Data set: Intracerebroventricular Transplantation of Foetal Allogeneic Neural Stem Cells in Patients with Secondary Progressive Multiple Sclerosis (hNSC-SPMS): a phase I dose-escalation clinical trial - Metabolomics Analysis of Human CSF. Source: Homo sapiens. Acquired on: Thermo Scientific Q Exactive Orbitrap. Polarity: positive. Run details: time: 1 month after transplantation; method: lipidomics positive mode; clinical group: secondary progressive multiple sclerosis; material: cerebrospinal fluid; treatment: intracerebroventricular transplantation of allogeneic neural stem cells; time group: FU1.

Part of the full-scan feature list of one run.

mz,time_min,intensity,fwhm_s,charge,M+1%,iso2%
171.014,1.58,4.8e5,9,-,-,-
212.081,1.58,4.7e5,10,-,-,-
267.034,1.58,4.1e5,9,-,-,-
343.089,1.58,4.1e5,11,-,-,-
252.035,1.58,3.4e5,7,-,-,-
303.055,1.58,3.3e5,9,-,-,-
230.998,1.58,3.2e5,7,-,-,-
152.024,1.58,3.2e5,9,-,-,-
285.027,1.58,3.2e5,9,-,-,-
133.013,1.58,3.1e5,7,-,-,-
153.003,1.58,3.1e5,9,-,-,-
170.034,1.58,3.0e5,9,-,-,-
230.981,1.58,3.0e5,9,-,-,-
194.030,1.58,2.9e5,7,-,-,-
389.111,1.60,3.7e7,9,1,31,17
406.138,1.60,1.7e6,9,1,32,19
253.128,1.60,7.4e5,14,-,-,-
428.068,1.60,7.2e5,7,-,-,-
434.169,1.60,6.8e5,9,-,-,-
414.091,1.60,6.0e5,7,-,-,-
393.105,1.60,4.7e5,7,-,-,-
373.080,1.60,4.4e5,15,1,24,22
208.032,1.60,3.8e5,9,-,-,-
471.102,1.60,3.8e5,7,1,49,32
408.117,1.64,1.6e6,6,1,33,16
355.284,1.64,1.4e6,15,1,24,-
403.127,1.64,1.3e6,5,1,29,17
391.091,1.64,1.3e6,5,1,29,21
237.079,1.64,1.2e6,5,-,-,-
359.028,1.64,7.0e5,11,1,28,16
395.276,1.64,5.8e5,7,1,18,-
433.138,1.64,5.5e5,7,1,33,18
420.153,1.64,5.1e5,10,1,28,15
425.109,1.64,5.1e5,5,-,-,-
558.134,1.72,1.2e6,5,-,-,-
671.199,1.72,3.4e5,6,1,65,41
630.173,1.74,4.9e5,5,1,51,37
654.331,1.80,1.8e6,4,1,33,-
637.304,1.80,1.6e6,4,-,-,-
353.266,1.80,8.6e5,5,-,-,-
